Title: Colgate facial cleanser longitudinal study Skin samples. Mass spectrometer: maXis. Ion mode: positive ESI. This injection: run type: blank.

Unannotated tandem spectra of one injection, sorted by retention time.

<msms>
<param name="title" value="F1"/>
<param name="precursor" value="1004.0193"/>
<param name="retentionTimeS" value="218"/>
<Mz>241.1053 283.1157 284.8815 332.1883 389.0418 415.0499 439.0865 535.9709 547.0728 607.9750 676.7388 753.2205 800.4286 825.0874 888.4237 931.5231 943.9989 944.8736 944.9651 945.0016 945.9996 949.7599</Mz>
<intensity>11 13 13 11 12 9 11 13 11 10 9 10 9 9 8 9 100 13 19 22 12 8</intensity>
</msms>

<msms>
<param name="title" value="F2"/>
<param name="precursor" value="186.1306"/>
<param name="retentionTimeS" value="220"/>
<Mz>95.0050 99.0637 123.1168 126.1011 144.9564 145.1028 147.0995 158.1211 163.1140 163.9621 164.1175 170.0566 171.0636 181.1285 186.1302</Mz>
<intensity>4 15 8 4 8 13 5 5 100 7 5 10 10 7 48</intensity>
</msms>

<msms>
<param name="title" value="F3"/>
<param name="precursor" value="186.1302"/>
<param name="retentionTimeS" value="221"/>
<Mz>76.0276 79.0194 118.0731 127.0916 145.1034 159.9684 163.1166 164.1097 167.1447 170.0469 181.1266 183.1249 186.1297</Mz>
<intensity>5 8 3 17 17 4 81 26 7 5 41 6 100</intensity>
</msms>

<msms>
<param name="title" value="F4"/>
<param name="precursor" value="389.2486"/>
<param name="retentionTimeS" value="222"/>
<Mz>97.0620 179.0032 234.0819 321.2003 361.1705 366.1006 369.0433 387.1140 389.2534</Mz>
<intensity>4 8 8 5 7 6 8 6 100</intensity>
</msms>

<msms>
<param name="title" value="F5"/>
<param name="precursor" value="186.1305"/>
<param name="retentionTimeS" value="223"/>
<Mz>89.0423 99.0635 103.0542 122.1026 127.0929 145.1035 151.0748 159.9668 163.1140 164.1131 170.0495 171.0538 173.8065 179.9790 181.0788 181.1254 186.1305</Mz>
<intensity>5 8 6 6 4 13 5 6 80 12 4 6 7 5 4 14 100</intensity>
</msms>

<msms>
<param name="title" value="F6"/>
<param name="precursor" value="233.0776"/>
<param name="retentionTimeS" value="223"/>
<Mz>179.1099 233.0803</Mz>
<intensity>12 100</intensity>
</msms>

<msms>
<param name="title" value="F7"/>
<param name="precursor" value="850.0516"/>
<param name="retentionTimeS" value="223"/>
<Mz>228.9048 251.9648 288.9466 317.9429 320.0361 329.2003 340.9412 348.9825 359.9327 377.0300 411.9506 436.7805 451.9453 471.9530 543.9946 675.9581 675.9935 676.9876 679.0063 808.0085 809.0123 850.0614</Mz>
<intensity>11 10 9 9 9 9 12 9 10 12 9 14 12 13 9 12 18 16 10 100 47 49</intensity>
</msms>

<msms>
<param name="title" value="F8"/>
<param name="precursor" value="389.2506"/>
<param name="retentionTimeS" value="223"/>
<Mz>164.0834 165.1051 245.0730 301.1660 303.1780 313.1909 327.0965 330.8879 369.3170 369.9981 387.2392 389.2514</Mz>
<intensity>4 6 6 5 4 7 7 5 5 4 7 100</intensity>
</msms>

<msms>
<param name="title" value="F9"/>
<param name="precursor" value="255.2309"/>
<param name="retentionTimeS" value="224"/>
<Mz>86.0651 93.0671 95.0843 97.0623 110.1028 111.1190 115.0740 121.1043 135.1094 139.1087 149.0589 167.1450 181.1540 185.1498 195.1713 197.1930 219.2080 227.1302 237.0176 237.2218 238.2212 255.2277</Mz>
<intensity>38 28 23 33 30 27 30 24 38 30 28 39 24 61 54 27 43 26 28 63 56 100</intensity>
</msms>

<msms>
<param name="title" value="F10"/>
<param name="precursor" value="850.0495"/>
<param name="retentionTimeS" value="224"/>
<Mz>172.9921 203.1091 216.9490 223.1016 271.9416 299.9253 319.9514 321.9165 333.1555 353.9698 437.1808 482.9997 501.1504 523.9504 570.9594 635.9881 675.9724 789.9752 808.0045 809.0070 810.0113 850.0426</Mz>
<intensity>7 7 6 8 7 7 10 7 8 7 7 7 6 7 7 9 15 6 100 12 7 46</intensity>
</msms>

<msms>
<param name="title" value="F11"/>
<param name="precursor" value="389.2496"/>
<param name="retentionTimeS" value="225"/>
<Mz>205.1205 223.0926 306.0921 311.1939 324.1968 325.1543 330.0192 345.0404 365.1250 387.1987 387.4641 389.2507</Mz>
<intensity>19 7 14 19 17 12 8 17 14 10 4 100</intensity>
</msms>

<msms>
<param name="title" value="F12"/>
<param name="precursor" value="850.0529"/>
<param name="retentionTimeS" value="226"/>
<Mz>233.0849 245.0202 247.9324 248.9105 276.9673 297.9257 299.9233 317.9381 319.9285 337.9358 348.9824 349.9463 431.9536 554.0538 634.5768 655.9760 675.9498 676.0220 696.9922 808.0017 809.0109 850.0564</Mz>
<intensity>9 8 6 15 6 5 18 11 6 6 5 6 7 7 9 7 10 5 5 100 19 27</intensity>
</msms>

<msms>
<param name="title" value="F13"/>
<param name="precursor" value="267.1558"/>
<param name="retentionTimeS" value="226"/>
<Mz>205.1204 205.1576 209.1598 226.8970 231.1402 249.1383 263.0805 265.1418 267.1536</Mz>
<intensity>9 16 12 23 9 4 10 10 100</intensity>
</msms>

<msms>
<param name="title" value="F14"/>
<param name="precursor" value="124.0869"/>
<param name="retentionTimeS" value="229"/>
<Mz>124.0411 124.0860</Mz>
<intensity>23 100</intensity>
</msms>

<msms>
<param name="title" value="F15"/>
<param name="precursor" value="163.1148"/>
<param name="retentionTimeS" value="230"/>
<Mz>102.0530 105.0375 138.9828 139.9855 143.0038 145.0830 163.1141</Mz>
<intensity>100 78 28 61 46 60 49</intensity>
</msms>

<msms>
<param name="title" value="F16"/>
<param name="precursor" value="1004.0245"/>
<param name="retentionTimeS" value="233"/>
<Mz>212.1276 403.1211 440.7917 498.0554 524.7564 548.1855 602.9387 609.2992 637.7001 637.7907 661.8835 748.0482 775.0547 816.1697 853.9880 943.9894 945.0005 945.0688 946.9995 963.6655 970.1387 978.7965</Mz>
<intensity>6 12 5 8 7 5 5 4 3 5 5 5 5 6 7 100 15 8 6 7 4 5</intensity>
</msms>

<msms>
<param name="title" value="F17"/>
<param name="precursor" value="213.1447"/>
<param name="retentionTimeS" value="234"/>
<Mz>131.9298 168.0109 177.0887 196.1403 213.1465</Mz>
<intensity>6 8 9 6 100</intensity>
</msms>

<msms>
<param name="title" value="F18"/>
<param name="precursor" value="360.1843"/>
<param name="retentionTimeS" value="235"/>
<Mz>163.0746 205.0807 265.1958 298.1860</Mz>
<intensity>100 12 14 23</intensity>
</msms>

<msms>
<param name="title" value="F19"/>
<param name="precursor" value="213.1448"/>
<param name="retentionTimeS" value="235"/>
<Mz>105.0347 125.0588 213.1424</Mz>
<intensity>17 10 100</intensity>
</msms>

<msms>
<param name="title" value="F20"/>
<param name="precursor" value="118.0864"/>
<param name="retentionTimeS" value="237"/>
<Mz>118.0838 118.1193</Mz>
<intensity>100 20</intensity>
</msms>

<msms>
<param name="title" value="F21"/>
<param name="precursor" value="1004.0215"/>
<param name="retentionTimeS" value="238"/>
<Mz>173.0545 225.0701 247.1297 283.0501 329.2079 330.2036 448.7811 501.2402 605.3810 606.3690 641.0639 661.7366 682.8495 692.1244 748.3725 811.5084 851.0695 943.9890 944.0691 944.9845 1001.1954 1001.2643</Mz>
<intensity>6 5 7 17 10 8 8 7 7 8 7 8 7 14 5 6 8 100 5 24 7 6</intensity>
</msms>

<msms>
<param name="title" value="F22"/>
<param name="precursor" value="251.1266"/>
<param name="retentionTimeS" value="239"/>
<Mz>97.1030 139.0379 170.9988 194.0399 218.0816 245.9699 251.1248</Mz>
<intensity>28 27 23 14 26 12 100</intensity>
</msms>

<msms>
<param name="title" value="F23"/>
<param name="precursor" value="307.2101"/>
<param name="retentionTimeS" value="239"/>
<Mz>171.0107 205.1243 206.1062 220.9676 251.1795 269.1939 277.2213 303.1936 305.1263 305.2043 307.2142</Mz>
<intensity>26 50 47 35 33 41 32 27 47 27 100</intensity>
</msms>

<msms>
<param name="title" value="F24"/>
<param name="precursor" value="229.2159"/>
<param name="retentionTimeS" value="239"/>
<Mz>105.0292 107.0856 123.0793 125.1018 165.1179 189.1131 191.1758 210.1551 210.1957 211.9589 212.0596 229.2135</Mz>
<intensity>17 31 13 7 24 27 16 16 22 17 19 100</intensity>
</msms>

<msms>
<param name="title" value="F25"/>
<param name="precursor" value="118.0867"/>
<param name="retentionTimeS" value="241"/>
<Mz>118.0857 118.1206</Mz>
<intensity>100 26</intensity>
</msms>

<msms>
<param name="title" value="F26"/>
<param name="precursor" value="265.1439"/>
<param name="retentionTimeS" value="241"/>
<Mz>201.0568 223.1017 246.0131 257.0819 260.1157</Mz>
<intensity>56 90 100 91 97</intensity>
</msms>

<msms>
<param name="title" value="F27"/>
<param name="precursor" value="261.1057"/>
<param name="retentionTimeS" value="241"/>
<Mz>95.0854 171.0974 192.9834 201.2029 259.2467 261.1093</Mz>
<intensity>12 7 8 11 7 100</intensity>
</msms>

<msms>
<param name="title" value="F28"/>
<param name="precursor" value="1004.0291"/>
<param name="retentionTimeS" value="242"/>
<Mz>185.0816 237.1688 295.1577 301.9201 311.1384 314.9055 320.1337 391.2271 427.2319 507.9629 591.9631 616.4705 727.2432 761.2705 840.8094 841.0340 903.9122 909.0088 912.6639 943.9904 944.9828 974.7216</Mz>
<intensity>14 15 11 12 11 5 12 15 8 16 9 8 6 8 8 10 5 5 7 100 23 7</intensity>
</msms>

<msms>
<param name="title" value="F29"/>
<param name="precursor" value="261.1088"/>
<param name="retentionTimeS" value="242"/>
<Mz>165.1240 169.0377 204.0862 261.1122</Mz>
<intensity>8 10 8 100</intensity>
</msms>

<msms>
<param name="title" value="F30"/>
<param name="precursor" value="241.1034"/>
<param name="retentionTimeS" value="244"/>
<Mz>95.0857 97.0654 216.9160 241.1051</Mz>
<intensity>24 23 5 100</intensity>
</msms>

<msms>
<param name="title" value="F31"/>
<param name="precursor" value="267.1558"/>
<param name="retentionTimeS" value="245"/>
<Mz>179.1741 223.1260 237.0944 249.1093 251.2328 257.0760 263.0409 267.1531</Mz>
<intensity>20 25 20 20 13 17 24 100</intensity>
</msms>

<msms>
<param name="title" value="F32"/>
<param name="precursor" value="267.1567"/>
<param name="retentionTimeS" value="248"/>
<Mz>111.1161 125.0957 221.0249 223.1023 233.1453 248.2359 249.1486</Mz>
<intensity>69 100 49 38 15 65 45</intensity>
</msms>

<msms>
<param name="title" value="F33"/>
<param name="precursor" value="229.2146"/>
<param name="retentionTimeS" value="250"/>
<Mz>89.0565 103.0687 124.0872 145.1211 159.1410 161.1009 213.1524 229.2136</Mz>
<intensity>20 18 19 23 16 23 16 100</intensity>
</msms>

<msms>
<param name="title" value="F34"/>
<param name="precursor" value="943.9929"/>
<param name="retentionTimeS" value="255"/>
<Mz>95.0841 241.1610 248.9107 255.1597 321.2329 327.1605 342.9561 344.2169 344.9708 487.8094 561.0627 562.0618 597.9301 636.0276 660.4008 694.0320 696.0256 701.0787 790.8071 907.1283 943.9907</Mz>
<intensity>8 7 5 6 3 4 5 6 3 6 4 6 4 4 6 5 4 4 7 2 100</intensity>
</msms>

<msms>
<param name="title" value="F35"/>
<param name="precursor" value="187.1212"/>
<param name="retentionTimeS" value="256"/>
<Mz>109.0626 127.0931 163.1174 171.0602 187.1177</Mz>
<intensity>10 9 26 6 100</intensity>
</msms>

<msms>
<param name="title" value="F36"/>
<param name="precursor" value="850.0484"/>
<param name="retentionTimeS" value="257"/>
<Mz>105.0661 230.9229 247.9351 258.9583 272.9185 293.1772 299.9286 320.9485 339.9451 429.9882 433.9531 451.9501 523.9622 557.1786 563.9562 655.9624 675.9617 675.9949 709.6561 808.0034 808.9865 850.0364</Mz>
<intensity>10 8 9 6 6 8 9 8 8 8 7 6 6 9 10 8 10 13 9 100 29 26</intensity>
</msms>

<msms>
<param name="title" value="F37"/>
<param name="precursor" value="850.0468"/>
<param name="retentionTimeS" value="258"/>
<Mz>227.9259 232.9174 233.0774 245.9420 256.9607 318.9252 319.9364 335.1984 345.9988 350.9727 359.9571 452.9302 543.9944 655.9989 675.9715 676.9824 789.9844 807.9962 808.9861 809.0231 810.0128 850.0508</Mz>
<intensity>14 13 18 10 8 8 21 9 9 12 11 10 9 12 10 12 8 100 16 11 10 44</intensity>
</msms>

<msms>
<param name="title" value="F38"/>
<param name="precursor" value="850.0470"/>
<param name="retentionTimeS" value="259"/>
<Mz>227.9069 229.0027 294.9319 299.9286 312.1849 320.9120 341.2436 357.9559 413.0359 451.9711 501.0890 503.9861 523.9666 543.9534 595.2889 675.9838 695.9734 807.0859 808.0000 808.9066 809.0214 850.0587</Mz>
<intensity>6 11 6 20 7 7 6 7 11 7 10 6 6 7 8 9 7 6 100 7 7 42</intensity>
</msms>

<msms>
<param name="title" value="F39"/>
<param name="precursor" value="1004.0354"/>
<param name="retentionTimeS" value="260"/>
<Mz>83.0197 84.0813 314.7769 517.2257 593.5991 624.0058 627.2962 677.8914 697.9685 703.4686 750.4504 757.7593 888.9828 899.5793 908.3154 943.9969 944.9868 945.0320 946.0146</Mz>
<intensity>17 24 12 4 8 10 9 6 8 10 6 8 4 8 10 100 34 12 9</intensity>
</msms>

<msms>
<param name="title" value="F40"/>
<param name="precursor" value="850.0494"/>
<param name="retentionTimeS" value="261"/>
<Mz>210.9221 245.9402 261.9640 311.1952 327.9880 339.9443 360.0365 446.1272 460.9975 502.9836 509.2374 543.9637 563.9609 568.9623 600.4289 624.3344 655.9713 675.9775 807.9971 809.0104 810.0057 850.0428</Mz>
<intensity>8 9 11 7 10 8 10 7 11 7 9 15 12 7 7 6 7 20 100 33 20 47</intensity>
</msms>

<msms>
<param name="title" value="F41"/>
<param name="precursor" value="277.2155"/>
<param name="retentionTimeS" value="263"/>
<Mz>105.0734 160.9914 179.0782 197.0547 211.9799 217.1388 218.1040 229.9894 261.2238 275.1617 277.2188</Mz>
<intensity>100 62 76 54 75 51 97 72 76 76 84</intensity>
</msms>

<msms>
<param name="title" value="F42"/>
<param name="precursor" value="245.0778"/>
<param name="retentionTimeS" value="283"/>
<Mz>124.0858 175.1145 184.1394 192.9537 201.1778 209.1784 228.0982 235.0831</Mz>
<intensity>30 100 98 67 52 82 57 58</intensity>
</msms>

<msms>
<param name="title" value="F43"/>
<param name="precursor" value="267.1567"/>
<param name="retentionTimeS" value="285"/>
<Mz>135.0741 138.0664 153.0369 189.0553 207.0609 249.1490 251.2016 267.1557</Mz>
<intensity>3 11 9 6 11 10 10 100</intensity>
</msms>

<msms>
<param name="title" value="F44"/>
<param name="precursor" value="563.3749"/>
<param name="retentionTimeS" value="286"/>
<Mz>163.0232 247.0983 286.1839 337.1123 338.1100 341.2431 361.9946 365.1328 375.0068 375.0879 378.9931 381.1377 523.3204 528.2916 561.3436 563.3812</Mz>
<intensity>11 10 5 7 7 6 4 9 3 4 6 8 9 8 6 100</intensity>
</msms>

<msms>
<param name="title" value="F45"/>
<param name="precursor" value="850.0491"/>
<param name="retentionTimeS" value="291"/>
<Mz>227.9212 228.9085 236.9557 247.9332 248.9196 326.0013 337.9482 339.9398 382.1749 409.9439 432.9448 451.9603 521.0042 523.9514 552.0221 561.9650 628.9724 675.9786 766.8774 808.0020 808.9966 850.0508</Mz>
<intensity>11 7 20 10 7 6 6 9 7 6 7 9 6 6 7 6 8 17 6 100 27 32</intensity>
</msms>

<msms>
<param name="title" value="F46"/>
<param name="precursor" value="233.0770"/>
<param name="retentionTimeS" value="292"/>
<Mz>173.0750 215.1297 233.0809</Mz>
<intensity>11 11 100</intensity>
</msms>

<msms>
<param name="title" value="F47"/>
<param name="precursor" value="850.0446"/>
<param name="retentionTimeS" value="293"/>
<Mz>205.0715 227.9269 228.9115 233.0273 237.0874 297.9258 329.2127 337.0971 357.9561 451.9533 461.9859 543.9600 585.1731 600.9749 675.9813 693.9839 741.1953 786.9919 807.9994 809.0265 810.0130 850.0566</Mz>
<intensity>7 5 6 5 5 6 5 8 5 5 5 5 5 4 8 10 5 5 100 6 5 34</intensity>
</msms>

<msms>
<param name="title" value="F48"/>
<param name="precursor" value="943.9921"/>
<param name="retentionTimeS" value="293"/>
<Mz>287.9932 315.1611 354.1527 383.0942 492.1865 498.1143 566.9503 660.0450 706.1196 739.9658 766.8022 859.1025 902.9658 907.0211 926.1152 943.9951</Mz>
<intensity>8 7 9 10 3 8 5 4 3 6 3 1 5 9 3 100</intensity>
</msms>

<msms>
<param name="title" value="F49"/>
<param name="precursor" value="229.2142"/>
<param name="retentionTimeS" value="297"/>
<Mz>125.1314 131.0716 133.0811 188.9537 208.9622 229.2161</Mz>
<intensity>85 70 20 60 48 100</intensity>
</msms>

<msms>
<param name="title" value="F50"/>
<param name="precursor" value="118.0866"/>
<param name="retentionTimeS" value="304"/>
<Mz>117.9656 118.0861 118.2971</Mz>
<intensity>11 100 4</intensity>
</msms>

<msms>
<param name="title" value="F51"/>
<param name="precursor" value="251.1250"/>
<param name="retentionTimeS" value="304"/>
<Mz>95.0908 97.0620 137.0596 169.0211 192.1055 193.1367 207.1428 225.1457</Mz>
<intensity>100 21 55 90 52 16 54 54</intensity>
</msms>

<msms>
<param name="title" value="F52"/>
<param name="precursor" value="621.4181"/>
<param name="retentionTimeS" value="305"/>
<Mz>230.1322 245.9411 252.9327 269.9348 275.9273 289.9352 291.9373 307.1538 327.1384 331.9467 332.9345 337.1011 337.1631 351.9552 365.1514 392.0411 393.9592 396.9378 540.0214 541.0039 599.0340 621.4252</Mz>
<intensity>18 39 18 23 20 15 37 18 15 46 16 20 16 33 16 16 26 16 34 17 15 100</intensity>
</msms>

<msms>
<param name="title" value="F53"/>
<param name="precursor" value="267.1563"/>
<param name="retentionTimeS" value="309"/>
<Mz>99.1122 191.1008 226.8765 239.0003 249.1467 251.2386 265.2575 267.1530</Mz>
<intensity>13 18 12 17 15 14 15 100</intensity>
</msms>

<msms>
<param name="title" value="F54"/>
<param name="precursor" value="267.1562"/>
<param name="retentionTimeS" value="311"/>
<Mz>141.0946 173.0994 179.1021 181.2036 195.0025 207.1782 209.0752 209.1610 233.1505 249.1434 250.2228</Mz>
<intensity>100 56 93 51 44 73 55 60 58 43 51</intensity>
</msms>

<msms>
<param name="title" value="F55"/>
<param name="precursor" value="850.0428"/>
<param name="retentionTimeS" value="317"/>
<Mz>149.0546 227.9285 236.9642 248.9214 357.9480 359.9500 410.9259 437.1949 438.1861 439.2265 452.1597 510.9406 563.9597 581.9890 583.9752 675.9756 754.9824 808.0026 808.9886 809.0375 810.0181 850.0471</Mz>
<intensity>6 6 8 6 7 7 6 36 13 7 7 8 14 7 8 14 6 100 13 9 7 29</intensity>
</msms>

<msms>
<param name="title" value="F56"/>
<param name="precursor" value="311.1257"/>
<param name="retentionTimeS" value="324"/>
<Mz>142.9370 163.1498 181.0499 184.9689 196.1789 203.1197 204.0981 207.1315 249.2575 250.1787 251.1119 253.2111 253.2501 269.1447 271.2672 274.1465 275.1884 277.2204 292.8869 293.1892 309.1310 311.1237</Mz>
<intensity>26 18 30 16 29 26 23 12 18 17 15 9 8 7 11 24 18 14 15 25 18 100</intensity>
</msms>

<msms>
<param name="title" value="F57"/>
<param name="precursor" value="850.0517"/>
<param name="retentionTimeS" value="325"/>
<Mz>227.9276 245.9422 246.9244 319.9364 337.0845 339.9357 351.9594 420.1103 451.9576 503.9600 509.2260 551.2852 574.0217 584.0048 584.9883 675.9789 677.0092 695.9813 799.3697 808.0023 809.0012 850.0496</Mz>
<intensity>10 16 9 9 11 15 11 15 8 7 7 11 8 10 10 36 14 9 9 100 15 34</intensity>
</msms>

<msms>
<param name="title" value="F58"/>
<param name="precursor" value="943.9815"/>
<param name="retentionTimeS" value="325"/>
<Mz>161.0940 238.9362 247.1299 271.1823 583.1339 589.2581 590.0047 600.9295 676.7298 766.2523 789.9896 831.8728 934.1474 943.9923</Mz>
<intensity>9 9 7 6 5 9 12 9 11 8 7 3 4 100</intensity>
</msms>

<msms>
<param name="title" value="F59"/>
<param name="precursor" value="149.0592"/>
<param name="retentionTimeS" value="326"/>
<Mz>90.0489 120.0210 149.0574</Mz>
<intensity>16 5 100</intensity>
</msms>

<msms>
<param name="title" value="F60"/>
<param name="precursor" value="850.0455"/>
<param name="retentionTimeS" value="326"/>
<Mz>133.0855 214.9601 233.0738 237.9466 266.9177 283.1638 315.1679 319.9511 359.9457 431.9440 451.9465 471.9601 472.9421 630.2904 655.9724 675.9631 675.9948 793.0594 802.0005 807.9982 808.9968 850.0458</Mz>
<intensity>10 8 8 7 7 11 7 10 8 9 8 10 10 11 12 13 17 9 7 100 23 36</intensity>
</msms>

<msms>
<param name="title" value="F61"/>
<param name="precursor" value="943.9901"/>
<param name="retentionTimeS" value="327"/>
<Mz>279.1563 338.1068 428.9262 477.9742 512.8031 562.9818 688.0455 747.1057 829.2753 903.0749 929.9446 937.7678 941.3602 941.4885 943.9976</Mz>
<intensity>7 12 3 8 8 10 6 8 5 8 4 3 7 4 100</intensity>
</msms>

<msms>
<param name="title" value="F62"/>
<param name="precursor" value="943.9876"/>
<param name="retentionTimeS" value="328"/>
<Mz>352.2319 357.1315 417.1057 493.0663 565.3317 707.0306 729.9899 943.9879</Mz>
<intensity>3 10 4 4 7 5 7 100</intensity>
</msms>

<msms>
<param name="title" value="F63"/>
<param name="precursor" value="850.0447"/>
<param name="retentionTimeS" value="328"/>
<Mz>161.9745 170.9963 233.0824 236.9575 248.9218 261.0865 295.1659 320.9298 337.9401 360.9198 371.0792 413.2652 451.9428 563.9842 564.9870 581.3197 584.9608 807.8065 807.9992 809.0005 831.0344 850.0474</Mz>
<intensity>8 12 6 6 12 6 7 6 6 7 7 6 7 6 7 6 7 6 100 24 6 49</intensity>
</msms>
